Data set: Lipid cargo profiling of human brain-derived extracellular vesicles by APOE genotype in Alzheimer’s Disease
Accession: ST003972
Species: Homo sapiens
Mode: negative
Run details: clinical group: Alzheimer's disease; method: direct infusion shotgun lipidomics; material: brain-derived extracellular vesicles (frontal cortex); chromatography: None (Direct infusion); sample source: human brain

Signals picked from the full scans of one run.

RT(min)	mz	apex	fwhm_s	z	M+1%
3.07	888.940	1.6e5	17	-	-
3.07	583.956	1.5e5	22	-	-
3.07	717.943	1.5e5	20	-	-
3.07	836.947	1.5e5	15	-	-
3.07	838.942	1.5e5	15	-	-
3.07	718.962	1.4e5	7	-	-
3.07	793.440	1.4e5	13	-	-
3.07	684.960	1.4e5	15	-	-
3.07	784.955	1.3e5	16	-	-
3.07	585.455	1.2e5	18	-	-
3.07	886.946	1.2e5	23	-	-
3.07	634.963	1.2e5	22	-	-
3.07	874.938	1.1e5	15	-	-
3.07	872.945	1.1e5	5	-	-
3.07	988.934	9.9e4	15	-	-
3.07	809.436	8.8e4	4	-	-
3.07	704.963	8.6e4	10	-	-
3.07	921.933	8.5e4	12	-	-
3.07	776.560	8.2e4	7	-	-
3.07	599.959	8.2e4	6	-	-
3.07	736.507	7.8e4	4	-	-
3.08	584.953	3.9e5	18	-	-
3.08	604.953	3.1e5	7	-	-
3.08	554.955	2.5e5	7	-	-
3.08	643.449	2.5e5	21	-	-
3.08	770.939	2.3e5	7	-	-
3.08	667.946	2.0e5	13	-	-
3.08	686.955	1.8e5	14	-	-
3.08	802.944	1.4e5	15	-	-
3.08	706.942	1.3e5	23	-	-
3.08	834.952	1.0e5	30	-	-
3.08	857.935	8.8e4	5	-	-
3.08	750.967	8.7e4	12	-	-
3.08	862.638	8.4e4	5	-	-
3.08	836.930	8.3e4	6	-	-
3.08	802.961	8.1e4	14	-	-
3.08	740.502	8.1e4	12	-	-
3.08	879.610	7.9e4	20	-	-
3.08	557.959	7.9e4	5	-	-
3.09	792.939	4.2e5	25	-	-
